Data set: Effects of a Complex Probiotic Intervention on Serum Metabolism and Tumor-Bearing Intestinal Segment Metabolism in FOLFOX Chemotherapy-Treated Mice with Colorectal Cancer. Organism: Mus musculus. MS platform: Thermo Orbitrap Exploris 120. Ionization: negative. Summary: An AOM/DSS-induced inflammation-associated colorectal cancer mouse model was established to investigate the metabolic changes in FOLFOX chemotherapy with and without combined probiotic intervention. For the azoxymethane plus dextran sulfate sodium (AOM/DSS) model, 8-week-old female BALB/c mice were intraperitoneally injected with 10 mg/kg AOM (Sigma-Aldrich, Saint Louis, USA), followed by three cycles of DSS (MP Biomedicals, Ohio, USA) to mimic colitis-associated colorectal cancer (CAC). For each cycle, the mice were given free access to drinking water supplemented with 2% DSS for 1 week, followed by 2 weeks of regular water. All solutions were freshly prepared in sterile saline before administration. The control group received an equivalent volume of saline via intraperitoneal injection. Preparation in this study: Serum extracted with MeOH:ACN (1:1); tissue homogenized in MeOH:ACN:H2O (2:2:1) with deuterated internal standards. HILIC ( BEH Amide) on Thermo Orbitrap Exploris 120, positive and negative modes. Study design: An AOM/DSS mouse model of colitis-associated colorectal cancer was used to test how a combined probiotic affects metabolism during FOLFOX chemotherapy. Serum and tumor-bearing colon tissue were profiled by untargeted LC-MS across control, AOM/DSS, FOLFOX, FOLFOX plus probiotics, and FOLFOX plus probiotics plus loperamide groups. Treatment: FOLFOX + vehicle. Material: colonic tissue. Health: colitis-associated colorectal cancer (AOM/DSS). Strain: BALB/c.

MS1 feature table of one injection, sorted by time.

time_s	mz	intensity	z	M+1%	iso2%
211	204.033	5.8e5	-	-	-
211	630.959	2.1e5	-	-	-
211	524.994	1.9e5	-	-	-
211	442.155	1.6e5	-	-	-
211	347.989	1.3e5	-	-	-
211	390.100	2.4e5	-	-	-
211	301.043	1.8e5	-	-	-
212	473.072	1.4e6	1	13	-
212	308.098	1.3e6	1	13	-
212	495.054	8.4e5	1	14	-
212	555.075	7.1e5	1	17	-
212	577.057	3.7e5	1	14	-
212	637.078	3.5e5	-	-	-
212	747.087	3.3e5	-	-	-
212	829.090	1.7e5	-	-	-
212	511.028	1.6e5	-	-	-
212	228.098	1.6e5	-	-	-
212	519.016	1.5e5	-	-	-
212	257.077	1.5e5	-	-	-
213	309.067	1.7e6	1	9	-
213	395.114	1.6e6	1	14	-
213	127.051	1.4e6	-	-	-
213	477.117	1.3e6	1	17	-
213	413.052	1.2e6	1	12	-
213	331.049	1.2e6	1	11	-
213	559.120	9.0e5	-	-	-
213	563.165	8.0e5	-	-	-
213	481.162	7.8e5	-	-	-
213	417.096	7.0e5	-	-	-
213	499.099	7.0e5	1	19	-
213	335.094	6.8e5	-	-	-
213	528.203	6.0e5	1	25	-
213	645.168	5.3e5	-	-	-
213	202.083	4.7e5	-	-	-
213	581.102	4.5e5	-	-	-
213	641.123	4.4e5	-	-	-
213	319.077	4.0e5	-	-	-
213	289.038	3.8e5	-	-	-
213	497.034	3.7e5	-	-	-
213	291.130	3.4e5	-	-	-
213	371.041	3.4e5	-	-	-
213	146.059	3.3e5	-	-	-
213	585.147	3.2e5	-	-	-
213	286.101	3.1e5	-	-	-
213	665.084	2.8e5	-	-	-
213	503.144	2.8e5	-	-	-
213	229.043	2.7e5	-	-	-
213	727.171	2.5e5	-	-	-
213	337.088	2.5e5	-	-	-
213	439.078	2.3e5	-	-	-
213	723.126	2.2e5	-	-	-
213	667.150	2.1e5	-	-	-
213	663.105	2.1e5	-	-	-
213	347.022	2.1e5	-	-	-
213	583.082	2.0e5	-	-	-
213	398.089	1.8e5	-	-	-
213	357.075	1.8e5	-	-	-
213	489.047	1.7e5	-	-	-
213	265.020	1.7e5	-	-	-
213	125.900	1.7e5	-	-	-
213	480.092	1.6e5	-	-	-
213	189.087	1.5e5	-	-	-
213	329.085	1.5e5	-	-	-
213	437.013	1.4e5	-	-	-
213	515.073	1.3e5	-	-	-
213	433.070	1.3e5	-	-	-
213	407.044	1.3e5	-	-	-
213	476.047	1.3e5	-	-	-
213	109.040	1.3e5	-	-	-
213	102.056	1.3e6	-	-	-
213	306.082	1.7e5	-	-	-
214	299.096	1.7e6	1	9	-
214	173.008	4.3e5	-	-	-
214	142.998	3.0e5	-	-	-
214	487.176	2.8e5	1	19	-
214	381.099	2.5e5	-	-	-
214	518.094	2.5e5	-	-	-
214	296.061	2.4e5	-	-	-
214	436.091	2.3e5	-	-	-
214	278.051	2.2e5	-	-	-
214	354.088	2.1e5	-	-	-
214	108.093	1.8e5	-	-	-
214	540.076	1.6e5	-	-	-
214	600.097	1.6e5	-	-	-
214	458.073	1.5e5	-	-	-
214	268.040	1.4e5	-	-	-
214	403.081	1.3e5	-	-	-
214	604.141	1.3e5	-	-	-
215	231.059	1.3e6	1	8	-
215	186.038	9.3e5	1	7	-
215	258.070	9.0e5	-	-	-
215	213.048	6.5e5	-	-	-
215	113.035	4.8e5	-	-	-
215	377.054	3.2e5	-	-	-
215	235.030	2.9e5	-	-	-
215	459.057	2.8e5	-	-	-
215	463.102	2.7e5	-	-	-
215	245.113	2.7e5	-	-	-
215	285.081	2.6e5	-	-	-
215	144.027	2.5e5	-	-	-
215	317.033	2.1e5	-	-	-
215	295.051	2.1e5	-	-	-
215	545.105	2.1e5	-	-	-
215	514.049	1.7e5	-	-	-
215	153.027	1.7e5	-	-	-
215	481.039	1.6e5	-	-	-
215	485.084	1.4e5	-	-	-
215	445.130	8.0e5	1	17	-
215	211.083	4.3e5	-	-	-
215	399.036	2.1e5	-	-	-
215	454.028	1.5e5	-	-	-
217	188.067	6.6e5	-	-	-
217	145.050	2.3e5	-	-	-
218	120.038	2.9e5	-	-	-
218	296.051	2.7e5	-	-	-
218	262.954	2.7e5	-	-	-
218	102.027	2.4e5	-	-	-
218	231.098	2.2e5	-	-	-
218	378.054	2.0e5	-	-	-
219	73.029	1.4e6	1	4	-
219	131.034	9.3e5	-	-	-
219	77.054	7.3e5	-	-	-
219	188.056	1.1e6	-	-	-
219	76.039	5.1e5	-	-	-
219	432.046	3.1e5	-	-	-
219	120.029	3.0e5	-	-	-
219	324.050	2.9e5	-	-	-
219	350.043	2.6e5	-	-	-
219	383.113	2.6e5	-	-	-
219	221.003	2.4e5	-	-	-
219	508.963	2.1e5	-	-	-
219	290.022	2.0e5	-	-	-
219	303.006	1.7e5	-	-	-
219	278.012	1.6e5	-	-	-
219	372.025	1.6e5	-	-	-
219	590.966	1.5e5	-	-	-
220	367.104	1.3e6	1	13	9
220	359.118	1.3e6	1	13	-
220	217.029	6.9e5	-	-	-
220	99.008	5.9e5	-	-	-
220	225.061	3.4e5	-	-	-
220	283.028	3.2e5	-	-	-
220	321.079	2.3e5	-	-	-
220	402.999	2.2e5	-	-	-
220	442.991	2.2e5	-	-	-
220	159.029	1.6e5	-	-	-
220	320.996	1.6e5	-	-	-
220	124.007	1.5e5	-	-	-
220	113.024	1.5e5	-	-	-
220	125.024	1.4e5	-	-	-
220	135.030	1.4e5	-	-	-
220	447.033	1.3e5	-	-	-
221	267.071	9.4e5	1	12	-
221	182.022	8.3e5	-	-	-
221	298.113	7.9e5	1	11	-
221	195.050	5.5e5	-	-	-
221	240.036	4.9e5	-	-	-
221	123.902	3.5e5	-	-	-
221	366.107	3.2e5	-	-	-
221	442.080	2.0e5	-	-	-
221	365.030	1.6e5	-	-	-
221	177.040	1.6e5	-	-	-
221	218.139	1.3e5	-	-	-
221	398.118	1.3e6	-	-	-
221	480.121	1.1e6	-	-	-
221	253.008	9.2e5	-	-	-
221	562.124	3.4e5	-	-	-
221	399.003	3.3e5	-	-	-
221	402.163	2.7e5	-	-	-
221	586.084	2.3e5	-	-	-
221	504.082	2.3e5	-	-	-
221	400.097	1.7e5	-	-	-
221	481.007	1.4e5	-	-	-
222	319.090	5.3e5	-	-	-
222	171.006	4.9e5	-	-	-
222	420.099	3.2e5	-	-	-
222	253.049	2.9e5	-	-	-
222	187.108	2.9e5	-	-	-
222	338.095	2.2e5	-	-	-
222	302.100	2.2e5	-	-	-
222	274.990	2.2e5	-	-	-
222	502.102	2.1e5	-	-	-
223	324.092	1.0e6	1	12	-
223	131.082	4.3e5	-	-	-
223	345.094	3.9e5	-	-	-
223	180.054	3.1e5	-	-	-
223	114.019	2.8e5	-	-	-
223	367.076	2.1e5	-	-	-
223	85.029	4.7e5	-	-	-
223	296.050	3.9e5	1	22	-
223	259.018	3.1e5	-	-	-
223	130.050	2.8e5	-	-	-
223	237.083	2.1e5	-	-	-
223	378.054	1.8e5	-	-	-
224	217.046	8.1e5	-	-	-
224	231.061	6.3e5	-	-	-
224	403.147	4.1e5	-	-	-
224	299.025	3.4e5	-	-	-
224	275.087	3.1e5	-	-	-
224	156.030	2.2e5	-	-	-
224	311.073	2.1e5	-	-	-
224	251.003	1.7e5	-	-	-
224	239.033	1.6e5	-	-	-
225	261.072	1.5e6	-	-	-
225	134.049	1.4e6	-	-	-
225	512.111	1.4e6	1	11	-
225	331.054	1.2e6	1	8	10
225	389.096	1.2e6	-	-	-
225	353.036	1.1e6	1	14	9
225	528.081	1.1e6	1	17	-
225	534.093	1.1e6	1	12	-
225	506.097	1.1e6	1	17	-
225	191.019	1.0e6	-	-	-
225	107.066	1.0e6	-	-	-
225	349.089	1.0e6	-	-	-
225	405.064	1.0e6	1	22	-
225	562.089	9.0e5	-	-	-
225	574.099	7.5e5	-	-	-
225	580.113	7.2e5	-	-	-
225	166.014	7.1e5	-	-	-
225	518.124	6.1e5	-	-	-
225	230.066	6.0e5	-	-	-
225	552.117	6.0e5	-	-	-
225	490.129	5.9e5	-	-	-
225	147.043	5.6e5	-	-	-
225	703.127	5.4e5	-	-	-
225	550.065	5.1e5	-	-	-
225	540.106	5.0e5	-	-	-
225	411.078	4.8e5	-	-	-
225	293.098	4.7e5	-	-	-
225	299.112	4.6e5	-	-	-
225	596.084	4.5e5	1	23	-
225	697.115	4.5e5	-	-	-
225	245.970	4.4e5	-	-	-
225	305.044	4.3e5	-	-	-
225	151.062	4.1e5	-	-	-
225	484.115	3.8e5	-	-	-
225	135.980	3.6e5	-	-	-
225	681.145	3.5e5	-	-	-
225	496.143	3.4e5	-	-	-
225	320.089	3.3e5	-	-	-
225	399.056	3.1e5	-	-	-
225	380.058	3.1e5	-	-	-
225	709.141	3.0e5	-	-	-
225	687.158	2.7e5	-	-	-
225	122.024	2.6e5	-	-	-
225	183.970	2.5e5	-	-	-
225	251.984	2.4e5	-	-	-
225	500.088	2.3e5	-	-	-
225	421.038	2.2e5	-	-	-
225	602.095	2.2e5	-	-	-
225	400.058	1.9e5	-	-	-
225	184.001	1.8e5	-	-	-
225	181.985	1.8e5	-	-	-
225	468.060	1.7e5	-	-	-
225	209.029	1.7e5	-	-	-
225	78.959	1.4e5	-	-	-
225	691.104	1.3e5	-	-	-
225	270.047	1.3e5	-	-	-
225	365.057	1.6e6	1	6	-
225	359.044	1.6e6	1	14	-
225	304.060	7.6e5	1	12	-
225	375.017	6.0e5	-	-	-
225	522.070	4.7e5	-	-	-
225	488.160	4.6e5	-	-	-
225	719.099	4.2e5	-	-	-
225	243.061	4.1e5	-	-	-
225	544.053	3.8e5	-	-	-
225	725.111	3.7e5	-	-	-
225	556.077	3.7e5	-	-	-
225	371.071	3.6e5	-	-	-
225	422.039	3.2e5	-	-	-
225	136.964	3.0e5	-	-	-
225	713.088	2.4e5	-	-	-
225	494.174	2.1e5	-	-	-
225	741.081	2.1e5	-	-	-
225	675.131	2.0e5	-	-	-
225	438.013	1.9e5	-	-	-
225	731.123	1.7e5	-	-	-
225	387.045	1.7e5	-	-	-
225	747.093	1.6e5	-	-	-
225	326.104	1.6e5	-	-	-
225	156.004	1.6e5	-	-	-
225	735.070	1.5e5	-	-	-
225	566.037	1.4e5	-	-	-
226	237.036	1.4e6	-	-	-
226	228.048	8.2e5	-	-	-
226	381.031	5.6e5	-	-	-
226	253.004	5.1e5	-	-	-
226	234.062	4.1e5	-	-	-
226	160.024	3.6e5	-	-	-
226	288.119	3.4e5	-	-	-
226	428.053	2.9e5	-	-	-
226	444.023	2.4e5	-	-	-
226	197.067	2.0e5	-	-	-
226	450.035	1.8e5	-	-	-
226	613.057	1.6e5	-	-	-
226	268.978	1.5e5	-	-	-
226	246.996	1.4e5	-	-	-
226	619.070	1.4e5	-	-	-
226	572.049	1.3e5	-	-	-
226	463.034	1.3e5	-	-	-
226	228.036	1.3e5	-	-	-
227	256.044	8.4e5	-	-	-
227	266.004	6.5e5	-	-	-
227	332.033	5.7e5	1	14	-
227	404.103	4.7e5	1	16	-
227	241.011	4.4e5	-	-	-
227	272.017	3.3e5	-	-	-
227	441.048	2.0e5	-	-	-
227	457.021	1.7e5	-	-	-
227	447.060	1.7e5	-	-	-
227	348.007	2.4e5	-	-	-
227	247.093	2.2e5	-	-	-
227	414.036	2.0e5	-	-	-
227	492.082	1.4e5	-	-	-
228	301.064	1.2e6	1	9	-
228	323.046	5.6e5	1	8	-
228	307.078	5.5e5	-	-	-
228	345.028	3.6e5	-	-	-
228	329.060	2.8e5	-	-	-
228	274.176	2.5e5	-	-	-
228	339.020	2.1e5	-	-	-
228	351.042	2.0e5	-	-	-
228	317.039	1.4e5	-	-	-
228	430.008	1.3e5	-	-	-
229	203.030	3.2e5	-	-	-
229	71.014	2.6e5	-	-	-
229	403.193	2.2e5	-	-	-
229	361.002	2.0e5	-	-	-
229	388.108	1.7e5	-	-	-
229	372.025	1.5e5	-	-	-
229	273.037	1.6e6	-	-	-
229	287.049	1.5e6	1	10	-
229	236.014	1.4e6	1	7	-
229	382.099	1.4e6	1	15	-
229	236.987	5.7e5	-	-	-
229	217.991	5.1e5	-	-	-
229	309.030	4.7e5	-	-	-
229	154.012	4.4e5	-	-	-
229	214.033	4.1e5	-	-	-
229	331.012	3.6e5	-	-	-
229	288.033	3.0e5	-	-	-
229	238.989	2.8e5	-	-	-
229	346.986	2.0e5	-	-	-
229	303.023	1.7e5	-	-	-
230	318.017	5.9e5	-	-	-
230	251.988	5.7e5	-	-	-
230	333.991	3.2e5	-	-	-
230	400.020	2.0e5	-	-	-
230	415.993	1.7e5	-	-	-
230	325.005	1.6e5	-	-	-
230	247.970	1.5e5	-	-	-
230	428.989	1.3e5	-	-	-
230	320.993	1.3e5	-	-	-
230	214.020	1.3e5	-	-	-
231	223.019	3.4e5	-	-	-
231	246.980	2.1e5	-	-	-
231	160.061	1.6e5	-	-	-
232	216.023	1.8e5	-	-	-
232	263.012	1.5e5	-	-	-
232	217.082	5.1e5	-	-	-
232	264.108	4.3e5	1	12	-
232	359.167	2.5e5	-	-	-
232	230.039	2.0e5	-	-	-
232	181.009	1.9e5	-	-	-
232	189.012	1.4e5	-	-	-
233	306.076	8.0e5	-	-	-
233	236.004	5.2e5	-	-	-
233	346.055	4.8e5	1	11	-
233	305.022	3.2e5	1	10	-
233	387.025	2.1e5	1	16	-
233	328.058	2.1e5	-	-	-
233	346.111	1.5e5	-	-	-
234	198.017	1.9e5	-	-	-
234	345.015	1.6e5	-	-	-
234	534.096	2.9e5	-	-	-
234	243.098	1.7e5	-	-	-
234	240.870	1.7e5	-	-	-
234	344.957	1.4e5	-	-	-
235	233.077	8.1e5	1	8	-
235	274.104	4.2e5	-	-	-
235	258.156	2.6e5	-	-	-
235	255.059	2.0e5	-	-	-
235	272.088	1.6e5	-	-	-
236	226.996	7.2e5	1	6	-
236	239.114	3.0e5	-	-	-
236	321.129	2.7e5	-	-	-
236	258.038	2.1e5	-	-	-
236	202.035	2.0e5	-	-	-
236	353.076	9.4e5	1	12	-
236	307.114	8.9e5	1	11	-
236	219.062	5.2e5	-	-	-
236	375.058	2.5e5	-	-	-
236	320.055	2.1e5	-	-	-
236	323.027	1.9e5	-	-	-
236	365.031	1.4e5	1	25	-
237	257.006	5.3e5	1	9	-
237	343.068	5.3e5	1	13	-
237	560.139	2.2e5	-	-	-
